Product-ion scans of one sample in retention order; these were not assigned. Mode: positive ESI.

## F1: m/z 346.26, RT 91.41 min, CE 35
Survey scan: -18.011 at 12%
123.0838,50
137.0581,93
141.0508,51
164.8316,88
166.8530,54
181.0560,70
185.0125,94
193.2226,59
228.2583,61
235.1476,201
243.9275,45
261.1184,71
265.2383,133
279.3414,200
310.2742,224
311.0803,136
328.2458,999
329.1883,181

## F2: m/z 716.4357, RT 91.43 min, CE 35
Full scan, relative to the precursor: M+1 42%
263.1243,13
265.1334,38
311.3834,17
357.0895,16
373.1901,112
397.2770,13
417.0543,13
434.0318,12
593.1780,27
595.1681,113
608.1478,13
612.2381,20
646.2141,19
655.0392,34
666.1962,13
697.6160,19
698.7505,89
699.3912,999

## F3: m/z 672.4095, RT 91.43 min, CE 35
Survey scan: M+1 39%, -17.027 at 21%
265.2003,13
313.3701,14
373.2675,63
447.1672,19
463.3267,34
551.1054,140
567.3477,17
573.2364,18
611.7477,13
637.2333,20
653.0933,14
654.0916,41
655.3217,999

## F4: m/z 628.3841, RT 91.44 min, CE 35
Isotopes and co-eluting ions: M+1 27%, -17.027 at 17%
371.9841,13
399.2024,16
416.8055,15
419.1391,25
505.3644,13
507.3027,132
511.2960,10
567.2186,14
584.1649,28
592.8708,23
609.5004,11
611.2149,999

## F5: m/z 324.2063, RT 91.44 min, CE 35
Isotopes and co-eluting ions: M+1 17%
167.0186,13
212.1649,29
268.1540,999
296.2331,20

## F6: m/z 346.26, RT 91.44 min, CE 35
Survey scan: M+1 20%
108.9206,153
123.1278,109
139.0933,265
153.1152,150
161.1895,136
163.0303,343
165.1652,144
168.9401,240
172.9412,109
181.0218,149
191.0147,199
206.0056,124
221.0486,124
253.2878,117
275.1596,84
310.0375,341
328.1575,999
329.2138,132

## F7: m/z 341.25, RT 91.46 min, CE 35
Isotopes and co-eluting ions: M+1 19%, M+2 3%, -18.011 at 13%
117.0244,14
121.0232,12
133.1705,20
140.9335,13
158.8464,34
169.0796,23
173.0368,46
183.0672,20
192.8654,14
210.9594,30
223.1157,16
287.3578,24
299.3329,11
303.3375,11
305.1303,44
313.1968,10
323.3004,999
325.2194,23

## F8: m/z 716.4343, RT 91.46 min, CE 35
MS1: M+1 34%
221.1255,35
251.1650,63
265.3243,40
342.8739,17
396.8139,28
403.1492,21
416.9305,16
463.2277,29
505.0703,18
507.3147,33
576.8615,33
582.1183,101
586.6481,53
593.0644,44
595.2335,260
611.0727,65
669.7806,54
699.3439,999

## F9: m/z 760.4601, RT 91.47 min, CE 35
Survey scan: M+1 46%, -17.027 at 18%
227.2695,34
295.2281,26
373.2137,118
441.0571,33
445.1428,71
453.7081,50
507.0365,55
527.9559,38
549.4769,29
551.2175,52
595.0650,34
604.5311,31
611.5225,35
637.1042,26
639.0737,112
655.3736,60
724.7659,55
743.3337,999

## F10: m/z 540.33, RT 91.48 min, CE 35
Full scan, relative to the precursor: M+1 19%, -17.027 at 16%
246.0989,24
335.1415,40
419.2391,365
509.1198,46
523.1107,999

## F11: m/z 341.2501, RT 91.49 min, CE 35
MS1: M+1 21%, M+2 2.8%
123.0092,12
156.9127,17
159.1167,15
168.9875,61
175.1697,13
182.9073,12
209.0330,11
222.9622,16
245.3102,11
247.0591,16
255.0946,11
281.1969,12
286.8753,14
299.2841,14
305.0433,59
323.3077,999

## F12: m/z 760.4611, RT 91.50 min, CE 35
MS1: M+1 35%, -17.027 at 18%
309.2399,27
313.3738,99
352.9723,36
373.1032,42
396.9167,32
417.1948,91
443.2548,36
445.3668,27
492.2275,62
516.5469,52
523.3727,37
633.8182,64
639.2722,210
655.3578,27
675.7938,35
699.3596,82
709.3959,68
743.4009,999

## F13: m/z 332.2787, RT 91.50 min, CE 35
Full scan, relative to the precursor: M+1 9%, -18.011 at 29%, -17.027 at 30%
115.0856,110
121.0480,86
134.9696,221
161.0783,106
164.8039,95
166.9511,86
221.1110,429
226.8902,156
247.1392,124
261.2483,317
265.1994,87
279.3189,999
282.7940,684
285.3381,90
297.2002,203
301.2328,182
314.1861,590
315.0598,709

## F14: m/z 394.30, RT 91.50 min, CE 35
145.9198,147
173.2191,167
179.0843,169
187.1036,233
200.8354,313
203.9741,217
206.7701,134
227.9415,235
251.2931,160
254.9578,112
311.0507,102
320.0433,246
332.1799,84
351.1824,464
358.8768,530
363.1628,286
375.9483,999
377.0604,817

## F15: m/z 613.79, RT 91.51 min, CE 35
265.7813,312
279.7294,156
303.0323,198
356.1871,155
356.9481,140
358.1706,308
369.4290,549
483.3907,324
497.2765,170
507.8739,547
523.2475,173
555.3199,242
556.6402,182
568.6857,245
577.7939,189
595.2349,999
596.2149,594
597.0905,140

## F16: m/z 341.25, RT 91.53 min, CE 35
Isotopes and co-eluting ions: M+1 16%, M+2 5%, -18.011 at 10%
134.9580,18
142.9490,20
157.1631,19
159.0635,15
161.1398,12
169.1314,18
211.0155,20
231.2028,17
245.2667,25
247.1555,25
287.3548,21
295.2722,14
296.0788,17
299.2898,30
305.1386,51
313.2007,33
317.3216,16
323.2793,999

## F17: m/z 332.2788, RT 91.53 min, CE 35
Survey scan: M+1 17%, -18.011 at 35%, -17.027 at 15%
98.9734,134
167.9301,73
179.0803,529
184.8640,132
187.1535,77
193.1620,67
202.0624,126
212.0494,128
223.1841,68
241.2659,64
255.3087,298
265.1247,108
279.1252,999
283.1476,194
286.3348,65
297.2386,89
301.3203,97
323.2048,128

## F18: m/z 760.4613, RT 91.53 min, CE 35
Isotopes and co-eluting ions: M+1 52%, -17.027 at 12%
240.2066,154
309.1891,146
375.3483,110
462.2735,49
463.0859,44
541.4832,43
593.2095,53
604.0761,171
639.1303,436
681.4021,114
743.2206,999

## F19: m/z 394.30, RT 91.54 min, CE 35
341.3900,539
362.3939,85
363.2271,259
364.0249,91
376.1648,999

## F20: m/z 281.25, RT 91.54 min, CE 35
94.9081,90
123.0138,69
125.0051,58
147.1211,58
150.9087,43
163.1519,44
169.1270,163
179.1292,69
182.9682,46
189.2137,58
197.0510,67
198.9888,48
205.2354,71
211.0070,41
223.1265,97
239.2311,468
245.2682,999
263.1262,972

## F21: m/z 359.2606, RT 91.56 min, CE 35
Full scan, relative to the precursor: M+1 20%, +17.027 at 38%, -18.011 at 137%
123.0633,14
124.9192,16
135.0683,23
137.0393,15
173.0570,11
187.0455,39
211.1466,20
247.1704,62
251.1997,328
265.2766,138
285.1646,18
315.1678,38
323.0862,15
341.3438,999

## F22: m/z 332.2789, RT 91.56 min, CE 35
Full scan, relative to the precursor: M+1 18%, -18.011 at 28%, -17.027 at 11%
143.1609,156
169.1508,139
181.1094,145
208.9173,104
211.1672,97
224.9700,125
227.1228,128
241.0978,125
261.1690,140
272.3200,113
279.1740,999
283.3017,98
292.1968,97
297.1102,128
301.2247,399
312.9303,98
314.3210,920
315.1873,118

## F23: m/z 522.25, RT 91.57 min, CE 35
210.9400,39
324.8006,15
405.4468,33
444.5177,51
486.7657,337
501.4725,54
504.4182,270
505.1628,999

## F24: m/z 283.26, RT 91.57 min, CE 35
97.0253,119
125.0769,52
135.1292,165
148.9827,168
166.8685,101
199.2293,233
211.2667,104
229.1091,345
237.2073,205
265.2489,999

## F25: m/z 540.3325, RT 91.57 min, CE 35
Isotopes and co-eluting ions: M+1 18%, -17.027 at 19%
419.1127,103
522.6752,132
523.3026,999

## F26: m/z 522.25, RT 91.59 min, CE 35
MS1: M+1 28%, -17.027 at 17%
224.9333,36
251.0167,33
286.9186,17
294.2978,20
331.2586,40
349.8013,81
366.2186,33
385.1214,18
398.6926,40
410.3276,25
424.9393,22
468.3026,19
472.4968,25
486.8201,71
491.2803,20
504.5606,336
505.1818,999
517.9573,24

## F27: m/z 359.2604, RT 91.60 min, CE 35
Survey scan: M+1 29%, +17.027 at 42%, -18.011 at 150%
121.0224,14
187.1382,16
247.2380,62
251.2547,348
253.1418,11
265.2396,167
269.1213,13
274.8688,20
282.7979,11
315.0117,15
317.0382,16
323.3360,42
341.3130,999
342.0905,14

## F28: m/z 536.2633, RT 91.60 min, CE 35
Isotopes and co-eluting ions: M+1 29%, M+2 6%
263.1815,16
381.1081,16
385.1149,116
399.2310,71
473.5651,19
487.0679,38
490.7503,15
505.2245,999
518.9528,10
527.2757,19

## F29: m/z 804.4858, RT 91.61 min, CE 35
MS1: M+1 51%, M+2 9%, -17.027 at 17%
265.0125,77
327.2907,65
328.3129,49
339.2568,65
353.2590,51
355.2020,26
373.0772,91
416.6586,65
419.4838,38
511.4212,32
523.2106,30
567.3386,45
575.4168,25
641.3164,89
683.2355,191
743.1342,89
761.0283,83
787.3578,999

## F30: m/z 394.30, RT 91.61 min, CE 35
133.0738,162
145.0594,218
146.9842,132
211.0986,275
237.1226,158
281.2563,457
293.1926,118
322.1858,93
324.0629,104
331.0308,295
341.3428,651
347.9464,513
350.0899,245
352.0929,123
353.1933,570
363.2559,307
376.1084,999
377.2060,383

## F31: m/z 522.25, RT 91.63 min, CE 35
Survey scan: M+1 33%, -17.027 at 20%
242.1127,17
255.9360,12
265.0966,16
342.3546,71
364.0657,12
365.7363,16
401.1854,25
439.0701,13
473.5622,28
476.5240,43
481.5379,21
487.4670,21
504.3856,296
505.2120,999

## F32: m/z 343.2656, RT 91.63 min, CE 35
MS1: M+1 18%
110.8751,21
147.0822,13
151.0903,27
151.8144,21
159.1112,18
161.0367,17
174.9612,27
179.2031,12
247.2035,21
249.2008,108
271.2709,14
278.2875,16
301.2363,93
307.2610,39
312.3707,13
323.0133,16
325.2459,999
334.1924,20

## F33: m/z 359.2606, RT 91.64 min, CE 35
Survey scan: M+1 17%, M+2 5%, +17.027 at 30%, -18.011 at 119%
120.8339,13
150.8761,12
191.1918,11
233.2161,18
247.2138,62
256.7359,14
265.2649,124
314.7118,24
323.3492,33
341.2584,999
341.9147,33

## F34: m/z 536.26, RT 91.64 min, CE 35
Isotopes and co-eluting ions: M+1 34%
196.0600,13
245.0017,20
263.0067,17
265.2674,18
300.1062,14
339.9506,12
369.1904,14
385.0092,35
398.7925,24
399.4014,17
423.9359,10
505.1027,999
505.7141,48
518.3514,30
531.8075,15

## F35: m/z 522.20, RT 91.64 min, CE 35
214.8156,18
263.0286,31
273.3140,18
324.7088,84
383.1435,47
385.2128,12
401.2247,17
436.1609,49
472.5565,13
480.7202,30
487.0754,60
494.0833,50
505.1721,999
520.0441,34

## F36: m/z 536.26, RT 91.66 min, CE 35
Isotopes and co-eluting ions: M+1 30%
245.1960,40
263.2173,47
368.8553,46
383.1274,41
385.3975,18
399.2773,45
487.0057,28
505.2803,999
519.4489,15

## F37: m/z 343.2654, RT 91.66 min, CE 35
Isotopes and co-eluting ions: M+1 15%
109.0425,25
111.1258,26
130.9002,14
137.0773,16
150.9233,16
175.1125,22
183.0707,19
209.9976,15
249.1920,54
277.2290,16
279.2744,20
280.1551,26
283.2930,25
289.2674,15
301.2739,146
307.1951,102
312.3204,23
325.2779,999

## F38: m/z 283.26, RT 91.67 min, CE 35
94.9503,110
101.0083,53
106.9565,45
120.9148,46
123.1166,50
125.1562,54
135.0662,52
149.0266,52
177.0892,97
181.1433,49
205.1164,53
225.0052,39
228.9839,44
237.0137,113
241.2050,57
255.1903,38
265.2447,999
266.2646,74

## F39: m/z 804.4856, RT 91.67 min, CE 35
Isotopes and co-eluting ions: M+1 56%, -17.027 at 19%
328.7456,64
373.1759,145
397.2451,34
413.9783,31
417.1906,40
505.1472,49
529.5798,34
549.0483,97
605.9648,75
611.1824,51
683.2802,116
699.2695,71
727.9492,36
739.0645,101
740.2646,31
760.3342,49
786.8429,284
787.4958,999

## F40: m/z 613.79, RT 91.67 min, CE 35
224.8795,192
232.2743,248
321.2368,78
351.2999,95
357.0848,158
401.2751,106
469.3942,179
528.2497,85
550.9702,400
554.4665,78
566.6595,274
595.7355,527
596.6077,999
597.7253,72

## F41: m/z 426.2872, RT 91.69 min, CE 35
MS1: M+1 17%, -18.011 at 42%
122.9780,73
174.9132,35
195.9192,144
243.1220,53
245.0221,57
271.1660,78
281.2264,59
306.1615,60
354.1841,56
360.3351,186
362.4308,51
374.2768,37
377.0241,49
381.3097,162
385.0011,369
398.3486,39
408.1962,999
409.3166,150

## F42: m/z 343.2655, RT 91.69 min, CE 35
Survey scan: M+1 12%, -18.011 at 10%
108.9463,29
121.0987,17
122.9353,22
137.1022,13
150.9717,11
165.0151,16
175.0464,30
211.1204,21
249.0759,29
269.2010,13
297.2976,30
301.2603,98
307.2616,36
325.2617,999

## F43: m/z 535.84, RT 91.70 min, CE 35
193.1259,12
265.2764,71
307.8947,15
355.8487,12
357.0268,26
363.2056,19
369.2722,22
385.0531,85
399.1074,41
480.0073,14
489.4712,15
500.9423,11
503.8216,11
505.1080,999
505.7313,21
517.2610,53

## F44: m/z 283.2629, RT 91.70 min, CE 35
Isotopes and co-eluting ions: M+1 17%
109.0628,308
114.9190,180
123.0337,146
124.8611,181
127.1663,122
137.1465,327
149.1476,554
151.0160,393
161.2048,124
162.9031,169
165.0775,472
213.1749,160
220.7647,166
224.9985,555
237.0227,185
239.2151,326
247.2397,999
253.1311,165

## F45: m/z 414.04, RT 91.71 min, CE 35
170.9473,40
243.8667,25
251.1445,31
269.1256,25
294.1925,52
303.3192,63
312.1515,27
322.2509,22
324.0895,999
325.2770,40
337.2469,27
353.2174,57
355.2051,41
368.8600,39
371.0724,27
372.7893,73
395.2345,241
396.0845,119

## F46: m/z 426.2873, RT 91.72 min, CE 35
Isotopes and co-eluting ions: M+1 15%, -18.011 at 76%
219.9595,104
278.1564,92
297.2092,103
298.8564,96
311.3641,94
314.3618,249
336.1628,234
352.3047,99
356.9068,259
359.2655,230
366.9309,123
379.8279,145
381.9477,108
384.9802,184
390.4159,358
395.2368,102
408.2803,999
409.2231,111

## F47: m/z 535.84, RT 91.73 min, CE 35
215.0947,25
263.0674,28
265.3185,27
288.8824,25
385.1619,34
399.2910,107
446.2733,15
475.5488,11
505.0991,999
505.7798,20
512.5596,55
516.8040,15
517.7195,41

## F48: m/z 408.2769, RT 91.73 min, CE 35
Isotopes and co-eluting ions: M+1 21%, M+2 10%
145.1377,71
147.0538,154
205.1236,63
226.8775,73
245.9343,129
287.1249,98
295.3062,98
304.0930,96
318.9840,338
350.8355,70
358.0377,121
362.6508,101
364.0999,169
365.4191,73
378.2048,75
385.0245,173
390.1664,999
391.1737,489

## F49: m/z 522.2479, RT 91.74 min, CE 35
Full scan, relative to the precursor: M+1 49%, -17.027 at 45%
295.2620,200
355.1355,27
391.3211,30
419.3433,655
455.9964,68
458.8455,161
463.0372,18
467.5234,132
477.2626,23
478.8831,33
506.1719,999
507.0814,125
514.5607,205

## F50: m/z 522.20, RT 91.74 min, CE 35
210.1960,14
285.9286,16
351.0484,30
399.3629,34
466.5436,12
477.8091,31
481.3178,92
503.5677,19
505.1437,999

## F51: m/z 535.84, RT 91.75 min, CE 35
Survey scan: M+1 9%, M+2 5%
214.9261,12
262.9601,20
318.2455,38
336.0015,26
342.1172,13
385.2620,24
398.9607,33
405.4831,12
415.1774,30
449.3141,11
454.6948,17
487.3284,116
489.1961,11
493.7120,15
499.6531,30
505.1047,999
517.3349,32
526.5846,16

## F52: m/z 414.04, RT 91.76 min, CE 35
204.9284,123
241.2853,74
262.3185,84
265.3036,70
293.9944,155
301.3234,101
319.2997,80
324.1577,999
339.3619,120
339.9682,71
368.9849,104
377.1809,109
378.0203,100
383.3830,93
393.0900,97
395.0970,397
396.1265,428
405.2592,64

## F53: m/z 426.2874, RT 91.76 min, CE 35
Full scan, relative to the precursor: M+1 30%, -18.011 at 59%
160.9985,64
281.2346,103
319.2171,111
332.2211,101
334.0385,86
336.3032,125
354.4116,101
355.1773,90
358.2595,64
359.8229,117
372.9716,134
380.2043,181
390.8134,140
395.2815,62
406.8121,75
408.3155,999
409.4536,78
416.5078,90

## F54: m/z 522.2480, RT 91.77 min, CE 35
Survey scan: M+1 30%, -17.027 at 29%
199.2090,29
293.0928,32
315.2454,73
340.3629,87
365.2512,175
384.0179,21
386.1328,27
402.9776,27
419.3140,535
428.5003,25
457.8677,42
459.4293,59
463.6882,34
469.3829,55
474.4576,32
492.2754,18
505.3232,439
506.1485,999

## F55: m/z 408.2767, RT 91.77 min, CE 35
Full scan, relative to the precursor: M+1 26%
135.0433,135
161.0570,130
181.1066,143
209.0800,158
223.2334,184
237.2976,151
281.3185,291
286.8885,750
318.7744,809
341.2166,691
355.1737,249
359.2398,725
362.3307,230
372.0176,220
373.2809,159
377.4256,132
390.2096,968
390.9723,999

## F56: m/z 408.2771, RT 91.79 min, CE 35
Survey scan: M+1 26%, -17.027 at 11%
163.0174,233
175.0159,185
196.9333,200
230.9055,153
243.1307,452
264.0028,198
287.0128,185
303.2321,157
318.9465,999
325.2474,202
341.3600,450
342.7954,196
363.3861,601
373.2507,634
376.7228,272
377.3986,278
390.4103,570
391.0670,891

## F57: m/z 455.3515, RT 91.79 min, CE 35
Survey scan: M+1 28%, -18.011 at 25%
149.0398,38
173.1485,38
205.2390,52
291.0507,36
319.3910,43
365.1290,68
391.4568,171
395.0849,50
397.4540,39
399.4391,37
409.1671,699
411.3351,76
413.9542,59
423.2765,66
425.1408,87
431.8220,46
437.3209,999
445.6617,58

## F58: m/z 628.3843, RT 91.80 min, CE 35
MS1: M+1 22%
221.1411,14
321.0474,14
349.3762,21
443.7117,11
467.2044,21
507.2551,216
543.6738,13
593.1447,16
609.9804,31
610.6289,31
611.2795,999

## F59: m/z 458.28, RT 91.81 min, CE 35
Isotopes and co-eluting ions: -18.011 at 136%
187.1247,297
207.0724,170
207.9554,148
245.9166,126
251.1175,203
279.1433,264
315.0360,133
390.8339,110
400.2512,116
408.8720,171
409.4965,154
412.2238,298
417.0795,144
423.2689,715
428.1271,131
429.0159,217
440.3582,999
449.4565,133

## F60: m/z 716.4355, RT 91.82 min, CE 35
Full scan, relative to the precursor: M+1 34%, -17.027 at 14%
222.8630,38
309.3434,25
353.1161,23
368.4077,49
373.6955,60
417.0419,69
483.4592,67
489.2063,42
507.5928,28
556.2997,56
561.6760,166
566.0673,49
593.3640,20
595.2520,418
649.9043,39
658.8127,14
679.9598,36
699.3141,999

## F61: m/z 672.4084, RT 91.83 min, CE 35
264.9182,51
269.0063,22
353.3017,34
373.3383,35
416.9534,24
444.8320,19
447.4667,25
461.5219,16
507.3223,19
513.0344,20
533.3026,14
551.2079,109
567.2786,39
605.0282,19
628.2701,21
629.2073,17
653.7339,19
655.3398,999

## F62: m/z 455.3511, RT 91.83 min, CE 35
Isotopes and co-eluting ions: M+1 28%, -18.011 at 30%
177.0883,64
185.1685,85
201.0469,73
203.1245,123
205.0572,120
216.8986,56
245.0910,117
363.8537,123
364.8622,280
366.0120,144
397.2258,186
409.3958,999
423.3021,58
425.2683,134
427.1885,78
431.3784,65
436.8153,359
437.4830,622

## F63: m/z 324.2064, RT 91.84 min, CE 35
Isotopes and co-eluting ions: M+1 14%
212.1079,34
234.0819,12
268.2382,999
306.0758,24

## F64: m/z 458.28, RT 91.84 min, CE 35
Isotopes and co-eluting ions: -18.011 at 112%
193.0513,344
203.9869,425
248.1547,999
284.1958,245
324.2061,331
338.6671,251
359.1398,204
362.9699,916
423.0612,379
424.3307,392
427.4510,285
440.8561,864

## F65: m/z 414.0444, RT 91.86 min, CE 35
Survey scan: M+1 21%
254.1779,48
291.3507,53
303.3240,94
312.3447,64
320.1418,41
324.0872,999
325.1692,58
339.4012,42
340.3993,92
368.1973,83
369.7142,61
377.1658,57
377.9652,55
382.8192,137
385.7713,80
395.3102,312
396.3005,329
404.8869,41

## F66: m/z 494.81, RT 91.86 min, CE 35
153.1112,15
278.0419,30
288.2090,24
327.3791,31
358.8894,12
395.3369,11
407.1636,14
417.4922,40
451.5066,21
453.8608,999
461.3093,32
471.3794,40
476.3041,32

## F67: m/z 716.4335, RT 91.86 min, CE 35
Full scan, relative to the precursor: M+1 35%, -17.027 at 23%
232.8991,27
307.1304,18
326.9191,55
359.1364,14
373.3143,104
416.4602,18
417.0643,54
459.2281,23
463.3068,21
548.8310,17
550.9998,22
564.8904,20
593.1220,19
595.3609,84
612.1534,37
647.3445,34
656.2098,15
699.3430,999

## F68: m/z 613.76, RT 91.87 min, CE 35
253.8043,250
277.1680,327
280.8824,157
313.7506,308
355.2134,228
356.0315,202
432.1063,230
433.1920,999
505.1542,302
506.2291,701
540.4349,449
561.6786,350
564.3903,460
578.6031,158
581.7619,405
593.8392,422
596.2526,956
597.1530,391

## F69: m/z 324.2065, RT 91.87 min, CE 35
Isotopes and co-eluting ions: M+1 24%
212.1661,25
268.1988,999
289.1155,13

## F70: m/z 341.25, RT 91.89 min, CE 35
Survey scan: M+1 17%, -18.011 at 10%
120.9912,21
137.0752,18
157.0643,17
159.0228,20
161.0160,12
173.0639,27
187.0034,30
210.8774,38
223.2338,39
230.8439,12
247.2785,128
287.2987,13
295.2656,47
299.8940,11
305.0619,66
323.2803,999

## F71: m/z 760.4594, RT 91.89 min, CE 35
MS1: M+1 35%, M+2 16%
225.1880,20
237.2061,60
264.8225,46
297.3652,83
309.1136,62
353.1354,20
370.3032,21
381.0399,93
401.2688,20
445.1884,23
549.4014,79
595.5052,42
625.9097,35
637.1696,45
639.2936,150
699.2385,50
742.8077,369
743.4122,999

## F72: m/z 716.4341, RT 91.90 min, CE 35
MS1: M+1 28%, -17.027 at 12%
211.2317,35
220.9827,29
269.3259,20
373.1388,18
383.1534,46
463.1003,28
505.3375,20
507.3247,31
549.4565,30
565.0782,35
593.2809,23
595.2783,211
610.8759,25
655.5959,19
667.5178,23
697.4527,27
698.6265,57
699.3391,999

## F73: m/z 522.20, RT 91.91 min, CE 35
195.0822,32
198.2041,60
283.0200,110
351.1312,31
366.2260,157
473.3618,38
477.0687,54
491.1255,158
503.3380,133
504.3322,148
505.1815,999
512.8860,213

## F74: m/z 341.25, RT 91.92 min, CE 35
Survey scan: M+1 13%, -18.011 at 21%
120.9633,24
123.0989,16
169.2033,41
173.1513,129
185.0590,27
187.1852,29
209.0165,48
211.0396,110
223.2040,28
245.2928,32
267.1237,28
279.2354,12
283.2619,42
299.3127,53
305.3142,63
323.2732,999

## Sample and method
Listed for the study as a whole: food metagenome, blank sample
MS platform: LTQ-FT (Thermo Fisher Scientific)
Sample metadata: organism: food metagenome; food: Honey
Data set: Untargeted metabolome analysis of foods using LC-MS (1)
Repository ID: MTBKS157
